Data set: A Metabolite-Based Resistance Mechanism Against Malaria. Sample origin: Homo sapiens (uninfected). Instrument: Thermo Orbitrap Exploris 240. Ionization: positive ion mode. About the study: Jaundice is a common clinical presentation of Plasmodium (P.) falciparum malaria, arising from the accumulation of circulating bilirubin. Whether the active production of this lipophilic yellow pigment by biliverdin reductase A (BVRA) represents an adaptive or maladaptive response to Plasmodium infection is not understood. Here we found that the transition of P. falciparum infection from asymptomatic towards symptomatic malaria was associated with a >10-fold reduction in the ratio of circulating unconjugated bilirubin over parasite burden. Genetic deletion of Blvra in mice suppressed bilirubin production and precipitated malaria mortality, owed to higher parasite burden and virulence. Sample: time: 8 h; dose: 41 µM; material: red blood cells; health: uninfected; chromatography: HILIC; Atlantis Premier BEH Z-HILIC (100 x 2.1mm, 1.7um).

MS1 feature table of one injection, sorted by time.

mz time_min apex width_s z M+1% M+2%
760.6993 16.73 3.2e5 6 - - -
337.9689 16.73 3.1e5 8 - - -
846.1063 16.73 2.9e5 12 3 105 -
839.3872 16.73 2.9e5 37 - - -
896.2310 16.73 2.8e5 6 - - -
802.4716 16.73 2.7e5 9 - - -
722.3330 16.73 2.7e5 13 - - -
888.7044 16.73 2.7e5 9 - - -
760.3485 16.73 2.6e5 11 - - -
851.6651 16.73 2.4e5 6 - - -
851.5519 16.73 2.3e5 7 - - -
849.9402 16.73 2.3e5 8 - - -
806.8383 16.73 2.1e5 6 - - -
146.0296 16.73 1.9e5 6 - - -
423.9542 16.73 1.8e5 6 - - -
758.4500 16.75 6.2e5 18 - - -
891.8219 16.75 5.8e5 5 - - -
758.4999 16.75 5.5e5 14 - - -
799.6833 16.75 5.1e5 17 1 57 52
798.5783 16.75 5.0e5 12 - - -
796.4739 16.75 4.7e5 8 - - -
843.9978 16.75 4.2e5 17 - - -
843.0531 16.75 3.9e5 7 - - -
760.7487 16.75 3.8e5 6 - - -
889.4086 16.75 3.2e5 14 - - -
759.7514 16.75 3.1e5 14 - - -
849.9969 16.75 3.0e5 8 - - -
838.3835 16.75 2.9e5 7 - - -
843.2752 16.75 2.7e5 25 - - -
858.1692 16.75 2.5e5 8 - - -
847.9390 16.75 2.2e5 11 3 116 -
759.7992 16.75 2.1e5 10 - - -
890.2333 16.75 2.0e5 18 - - -
800.6293 16.76 4.6e5 17 1 60 -
800.9979 16.76 4.2e5 6 - - -
844.0543 16.76 4.2e5 40 - - -
892.4104 16.76 4.1e5 13 - - -
850.1646 16.76 3.9e5 8 - - -
799.7351 16.76 3.8e5 10 - - -
885.6307 16.76 3.6e5 10 - - -
844.7748 16.76 3.5e5 15 2 84 -
848.9964 16.76 3.4e5 8 - - -
850.1103 16.76 3.1e5 20 - - -
802.8391 16.76 3.0e5 7 - - -
893.8194 16.76 2.9e5 8 - - -
845.3829 16.76 2.9e5 10 - - -
849.1084 16.76 2.8e5 10 - - -
846.3858 16.76 2.6e5 10 - - -
848.8291 16.76 2.5e5 9 - - -
848.8858 16.76 2.2e5 7 - - -
889.4670 16.76 2.1e5 10 - - -
887.8774 16.76 2.0e5 7 - - -
847.2178 16.76 2.0e5 13 - - -
886.5897 16.76 1.6e5 7 - - -
893.5849 16.78 5.8e5 7 - - -
758.1507 16.78 5.5e5 10 - - -
800.3655 16.78 4.3e5 27 - - -
760.3988 16.78 3.7e5 13 - - -
846.4968 16.78 3.6e5 10 - - -
795.5774 16.78 3.5e5 22 1 66 -
847.6081 16.78 3.4e5 10 - - -
760.6486 16.78 3.3e5 11 - - -
761.9496 16.78 3.1e5 6 - - -
754.4481 16.78 2.8e5 11 - - -
844.1633 16.78 2.7e5 39 - - -
894.8787 16.78 2.6e5 7 - - -
845.3269 16.78 2.5e5 9 2 98 -
847.8828 16.78 2.5e5 11 - - -
839.8306 16.78 2.2e5 6 - - -
758.2996 16.79 6.5e5 8 - - -
842.9985 16.79 6.0e5 15 - - -
797.9469 16.79 5.1e5 12 - - -
893.7605 16.79 4.4e5 14 - - -
838.0514 16.79 4.2e5 8 2 106 -
891.6458 16.79 3.6e5 17 - - -
801.9976 16.79 3.6e5 9 - - -
851.3853 16.79 3.4e5 12 - - -
797.6842 16.79 2.8e5 36 - - -
795.4728 16.79 2.7e5 34 - - -
805.6864 16.79 2.7e5 6 - - -
851.2173 16.79 2.4e5 6 - - -
843.1088 16.79 2.3e5 16 - - -
893.8785 16.79 1.9e5 7 - - -
845.1083 16.81 5.8e5 8 - - -
893.4099 16.81 5.7e5 11 - - -
891.7029 16.81 5.7e5 10 - - -
722.2864 16.81 4.2e5 6 - - -
795.9979 16.81 4.1e5 16 - - -
842.9435 16.81 4.0e5 23 - - -
893.6441 16.81 3.2e5 21 - - -
895.2905 16.81 2.2e5 8 - - -
802.6290 16.81 1.5e5 5 - - -
799.6314 16.82 5.0e5 25 - - -
841.9982 16.82 3.7e5 39 - - -
758.6508 16.82 3.3e5 15 - - -
758.7007 16.82 2.9e5 9 - - -
848.2191 16.82 2.6e5 11 - - -
756.4496 16.82 2.4e5 20 - - -
802.4181 16.82 2.4e5 35 - - -
794.4195 16.82 2.1e5 13 - - -
795.1583 16.82 1.7e5 6 - - -
758.7994 16.82 1.5e5 9 - - -
844.9972 16.84 4.2e5 10 - - -
845.1633 16.84 3.7e5 21 - - -
844.1078 16.84 3.0e5 25 - - -
890.1171 16.84 2.8e5 27 - - -
802.2608 16.84 2.0e5 13 - - -
779.4260 16.84 1.6e5 8 - - -
893.5280 16.85 4.3e5 24 - - -
845.2176 16.85 3.3e5 23 - - -
800.3138 16.85 3.3e5 12 - - -
760.5490 16.85 3.2e5 6 - - -
848.1055 16.85 3.1e5 6 - - -
756.5994 16.85 2.8e5 7 - - -
796.6303 16.85 2.4e5 6 - - -
757.9510 16.85 2.3e5 7 - - -
888.4082 16.85 2.0e5 6 - - -
836.3306 16.85 1.8e5 8 - - -
88.5504 16.85 1.5e5 25 - - -
848.1620 16.85 1.3e5 7 - - -
797.9993 16.87 4.3e5 24 - - -
837.9416 16.87 3.9e5 7 - - -
723.2398 16.87 3.5e5 17 - - -
779.6088 16.87 2.5e5 21 - - -
765.4535 16.87 2.1e5 7 - - -
794.2105 16.87 2.0e5 10 1 79 -
850.6130 16.87 1.9e5 7 - - -
848.4401 16.87 1.9e5 11 - - -
800.7848 16.87 1.8e5 7 - - -
758.0986 16.87 1.7e5 6 - - -
760.7506 16.87 1.4e5 6 - - -
892.9973 16.89 3.4e5 9 - - -
846.1084 16.89 2.7e5 7 - - -
849.4927 16.89 1.7e5 9 - - -
887.2331 16.89 1.6e5 12 - - -
801.5749 16.89 1.6e5 6 - - -
721.4306 16.90 4.5e5 8 - - -
760.3975 16.90 3.8e5 5 - - -
800.0492 16.90 3.6e5 10 - - -
858.3360 16.90 1.8e5 20 - - -
762.1958 16.90 1.5e5 6 - - -
806.8436 16.90 1.3e5 7 - - -
842.0539 16.92 3.5e5 14 - - -
894.3482 16.92 3.0e5 8 - - -
799.9972 16.92 2.5e5 16 - - -
890.2933 16.92 2.3e5 8 - - -
757.7518 16.92 1.6e5 13 - - -
131.1176 16.92 1.1e5 10 - - -
794.9458 16.93 3.3e5 15 - - -
888.8803 16.93 2.8e5 27 - - -
837.8859 16.93 2.7e5 10 2 73 -
843.2197 16.93 2.4e5 12 - - -
889.0562 16.93 2.2e5 17 - - -
795.6316 16.93 2.0e5 14 - - -
838.4427 16.93 1.8e5 7 - - -
759.2005 16.95 4.6e5 8 2 76 -
795.0515 16.95 3.7e5 12 - - -
838.1093 16.95 3.5e5 14 - - -
857.3680 16.95 3.5e5 21 - - -
797.6324 16.95 3.4e5 11 - - -
840.8330 16.95 3.1e5 21 - - -
889.5282 16.95 3.0e5 6 - - -
887.9381 16.95 2.5e5 14 - - -
805.7938 16.95 2.2e5 25 - - -
813.2673 16.95 2.2e5 19 - - -
888.8224 16.95 1.8e5 12 - - -
858.1142 16.95 1.8e5 6 - - -
805.8464 16.95 1.6e5 11 - - -
721.0964 16.96 4.0e5 12 - - -
892.9386 16.96 3.4e5 16 - - -
885.5215 16.96 3.3e5 4 1 56 -
839.2766 16.96 2.6e5 12 3 145 -
839.2209 16.96 2.4e5 16 - - -
894.2881 16.96 2.3e5 14 - - -
847.7165 16.96 2.1e5 9 - - -
890.1766 16.96 2.1e5 29 - - -
850.5598 16.96 1.9e5 8 - - -
88.5621 16.96 1.9e5 40 - - -
795.7877 16.96 1.7e5 7 - - -
756.6489 16.96 1.6e5 6 - - -
839.3294 16.96 1.6e5 6 - - -
795.3153 16.96 1.4e5 6 - - -
804.3162 16.96 1.2e5 7 - - -
796.4219 16.98 4.5e5 17 - - -
723.2876 16.98 3.9e5 14 - - -
794.5774 16.98 3.1e5 59 - - -
798.9453 16.98 2.4e5 18 - - -
721.1440 16.99 6.0e5 7 - - -
758.6002 16.99 3.4e5 9 - - -
839.1644 16.99 3.1e5 9 3 112 -
805.5284 16.99 2.3e5 23 - - -
756.3982 16.99 2.0e5 9 - - -
845.6059 16.99 1.5e5 6 - - -
779.6999 17.01 3.4e5 42 - - -
802.3125 17.01 3.0e5 25 - - -
839.5549 17.01 2.8e5 26 - - -
846.7185 17.01 2.5e5 29 - - -
837.9970 17.01 2.4e5 16 - - -
756.3490 17.01 2.2e5 15 - - -
794.4727 17.01 2.1e5 9 - - -
798.8939 17.01 1.6e5 11 - - -
887.4061 17.02 2.9e5 8 - - -
896.6428 17.02 2.9e5 10 - - -
759.1505 17.02 2.9e5 21 1 52 -
891.4099 17.02 2.8e5 5 - - -
756.9504 17.02 2.4e5 11 - - -
760.4984 17.02 2.2e5 10 - - -
805.4256 17.02 2.2e5 13 - - -
760.0481 17.02 2.1e5 21 - - -
758.1501 17.02 2.1e5 11 - - -
721.5734 17.02 1.9e5 10 - - -
225.1263 17.02 1.5e5 37 - - -
756.2491 17.02 1.2e5 6 - - -
794.6308 17.04 4.7e5 20 - - -
890.3518 17.04 3.6e5 38 - - -
797.8417 17.04 3.5e5 17 - - -
887.4664 17.04 3.4e5 31 1 56 -
843.3312 17.04 3.2e5 16 - - -
846.7737 17.04 2.5e5 31 - - -
887.4121 17.04 2.5e5 18 - - -
837.3303 17.04 2.3e5 28 - - -
857.6695 17.04 2.3e5 16 - - -
858.2814 17.04 2.3e5 11 - - -
850.6668 17.04 1.8e5 30 - - -
886.5862 17.04 1.7e5 5 - - -
688.5473 17.04 1.7e5 11 - - -
758.0006 17.04 1.6e5 6 - - -
60.0442 17.04 1.3e5 23 - - -
848.3274 17.04 1.2e5 7 - - -
806.3675 17.04 1.0e5 6 - - -
799.1049 17.05 6.5e5 7 - - -
721.1916 17.05 6.1e5 26 - - -
759.3011 17.05 5.9e5 32 - - -
779.5174 17.05 4.1e5 22 - - -
800.1548 17.05 4.0e5 19 - - -
838.2751 17.05 2.8e5 32 - - -
888.9389 17.05 2.6e5 18 - - -
88.5679 17.05 2.2e5 37 - - -
845.2187 17.05 2.1e5 13 - - -
795.1051 17.05 2.0e5 22 - - -
765.4525 17.05 1.8e5 6 - - -
840.2771 17.07 6.3e5 7 - - -
796.2099 17.07 5.5e5 27 - - -
894.2300 17.07 3.5e5 27 - - -
756.5008 17.07 3.5e5 18 - - -
844.7747 17.07 3.3e5 28 - - -
800.2066 17.07 2.9e5 23 - - -
839.7212 17.07 2.9e5 12 - - -
893.8775 17.07 2.9e5 27 - - -
723.4310 17.07 2.8e5 24 - - -
846.6631 17.07 2.5e5 30 3 137 -
838.5538 17.07 2.5e5 18 - - -
837.4423 17.07 2.1e5 25 2 113 -
93.4636 17.07 1.9e5 39 - - -
885.4074 17.07 1.9e5 18 - - -
802.6287 17.07 1.8e5 9 - - -
779.3352 17.07 1.8e5 12 - - -
88.5562 17.07 1.8e5 40 - - -
756.6997 17.07 1.8e5 16 - - -
793.8408 17.07 1.6e5 9 - - -
74.0599 17.07 1.6e5 48 - - -
759.2509 17.09 5.4e5 18 - - -
844.7187 17.09 4.9e5 5 - - -
888.1746 17.09 4.3e5 5 - - -
800.2600 17.09 3.3e5 14 - - -
888.3511 17.09 3.3e5 27 - - -
837.1079 17.09 3.1e5 15 - - -
896.7601 17.09 2.7e5 10 - - -
795.3666 17.09 2.6e5 32 - - -
802.5227 17.09 2.6e5 6 - - -
896.8208 17.09 2.5e5 16 - - -
896.5841 17.09 2.2e5 26 - - -
846.5507 17.09 2.2e5 13 - - -
840.0532 17.09 2.1e5 19 - - -
845.1638 17.09 1.8e5 24 - - -
88.5796 17.09 1.6e5 31 - - -
843.1640 17.09 1.3e5 7 - - -
754.9996 17.09 1.3e5 9 - - -
98.9679 17.09 1.2e5 26 - - -
721.4783 17.10 3.1e5 16 - - -
891.6453 17.10 3.0e5 11 - - -
799.9442 17.10 2.9e5 33 - - -
850.4476 17.10 2.8e5 32 - - -
793.2615 17.10 1.7e5 25 - - -
896.0574 17.10 1.3e5 6 - - -
721.3351 17.12 6.5e5 27 - - -
756.5494 17.12 3.7e5 12 - - -
805.5824 17.12 3.6e5 8 - - -
837.2749 17.12 2.9e5 16 - - -
887.1137 17.12 2.3e5 25 - - -
848.1643 17.12 1.5e5 8 - - -
838.6645 17.13 4.1e5 6 - - -
846.8843 17.13 2.7e5 30 - - -
793.9441 17.13 2.4e5 18 - - -
758.6499 17.13 2.2e5 6 - - -
836.2190 17.13 2.1e5 14 - - -
837.0522 17.13 1.7e5 9 - - -
844.4965 17.15 4.7e5 7 - - -
794.7354 17.15 3.8e5 24 - - -
793.9976 17.15 3.0e5 18 - - -
797.7902 17.15 2.9e5 16 - - -
793.8930 17.15 2.9e5 13 - - -
64.0156 17.15 2.6e5 99 - - -
887.2310 17.15 2.1e5 26 - - -
800.6315 17.15 2.0e5 6 - - -
887.8799 17.15 1.9e5 6 - - -
151.0962 17.15 1.1e5 13 - - -
889.9987 17.16 4.8e5 19 - - -
896.4664 17.16 3.1e5 12 - - -
759.7517 17.16 2.9e5 13 2 73 -
844.9413 17.16 2.7e5 23 1 63 -
758.3003 17.16 2.4e5 11 - - -
857.1673 17.16 2.3e5 25 2 96 -
796.5262 17.16 2.2e5 17 - - -
723.1442 17.16 2.2e5 27 - - -
779.8819 17.16 1.8e5 9 - - -
886.6432 17.16 1.5e5 7 - - -
888.0569 17.18 4.4e5 10 - - -
891.2947 17.18 3.5e5 18 - - -
838.2201 17.18 3.1e5 9 - - -
893.7012 17.18 2.8e5 22 - - -
838.3310 17.18 2.4e5 40 - - -
885.4650 17.18 2.2e5 21 3 92 -
892.9382 17.18 2.1e5 20 - - -
889.4084 17.18 2.1e5 8 - - -
847.9961 17.18 1.6e5 6 - - -
887.9984 17.19 4.0e5 8 1 50 -
846.6072 17.19 1.9e5 10 3 203 -
838.8311 17.21 5.2e5 19 1 85 -
797.5270 17.21 5.2e5 11 - - -
893.8183 17.21 4.8e5 14 - - -
891.4683 17.21 3.6e5 25 - - -
891.3531 17.21 3.5e5 10 - - -
889.5869 17.21 3.5e5 25 - - -
837.3869 17.21 2.6e5 39 - - -
858.1140 17.21 2.6e5 6 - - -
886.5853 17.21 2.3e5 13 - - -
799.7359 17.21 2.3e5 13 - - -
757.7508 17.21 2.2e5 9 - - -
888.9380 17.21 2.0e5 16 - - -
759.9480 17.21 2.0e5 6 - - -
891.5284 17.21 2.0e5 23 - - -
688.5471 17.21 1.7e5 5 - - -
757.8008 17.21 1.4e5 14 - - -
840.4435 17.22 6.5e5 20 - - -
794.8939 17.22 3.9e5 37 - - -
800.3650 17.22 3.5e5 9 - - -
891.4108 17.22 2.9e5 14 - - -
779.4264 17.22 2.8e5 25 - - -
723.3829 17.22 2.7e5 22 - - -
801.3137 17.22 2.6e5 8 - - -
795.5248 17.22 2.4e5 13 - - -
801.1544 17.22 2.3e5 9 - - -
889.4677 17.22 2.3e5 17 - - -
798.9460 17.22 2.1e5 5 - - -
836.3321 17.22 2.1e5 8 - - -
794.3661 17.22 2.1e5 9 - - -
843.0547 17.22 2.0e5 10 - - -
845.7733 17.22 1.8e5 15 - - -
813.2150 17.22 1.7e5 15 - - -
848.2719 17.22 1.6e5 10 - - -
794.4707 17.22 1.6e5 7 - - -
98.9744 17.22 1.5e5 25 - - -
844.6066 17.24 6.1e5 5 - - -
850.3922 17.24 4.7e5 8 - - -
844.3291 17.24 4.6e5 5 3 87 -
837.1654 17.24 4.0e5 6 - - -
890.0578 17.24 4.0e5 16 - - -
850.2801 17.24 3.9e5 18 - - -
798.9984 17.24 3.4e5 40 - - -
846.8292 17.24 3.3e5 18 - - -
844.2177 17.24 3.2e5 38 - - -
794.3147 17.24 2.6e5 7 - - -
893.9365 17.24 2.5e5 16 - - -
858.1716 17.24 2.5e5 10 - - -
885.5771 17.24 2.4e5 11 - - -
886.4077 17.24 2.3e5 15 - - -
779.7909 17.24 2.3e5 32 - - -
798.7355 17.24 2.2e5 12 - - -
893.5857 17.24 2.2e5 16 - - -
798.6843 17.24 1.9e5 14 - - -
88.5738 17.24 1.8e5 35 - - -
887.0539 17.24 1.8e5 9 - - -
848.1081 17.24 1.6e5 6 - - -
755.1496 17.24 1.6e5 5 - - -
188.1277 17.24 1.2e5 18 - - -
838.9977 17.25 5.6e5 8 - - -
796.1576 17.25 4.9e5 13 - - -
794.7883 17.25 4.1e5 35 - - -
799.7866 17.25 3.5e5 8 - - -
839.1081 17.25 3.0e5 16 3 78 -
887.2903 17.25 2.8e5 24 - - -
794.1559 17.25 2.4e5 18 - - -
843.2187 17.25 2.3e5 7 - - -
723.2878 17.25 2.3e5 16 - - -
758.2508 17.25 2.1e5 9 - - -
803.4179 17.25 2.0e5 8 - - -
850.6135 17.25 2.0e5 15 - - -
839.9432 17.25 1.9e5 16 - - -
721.0483 17.25 1.8e5 11 - - -
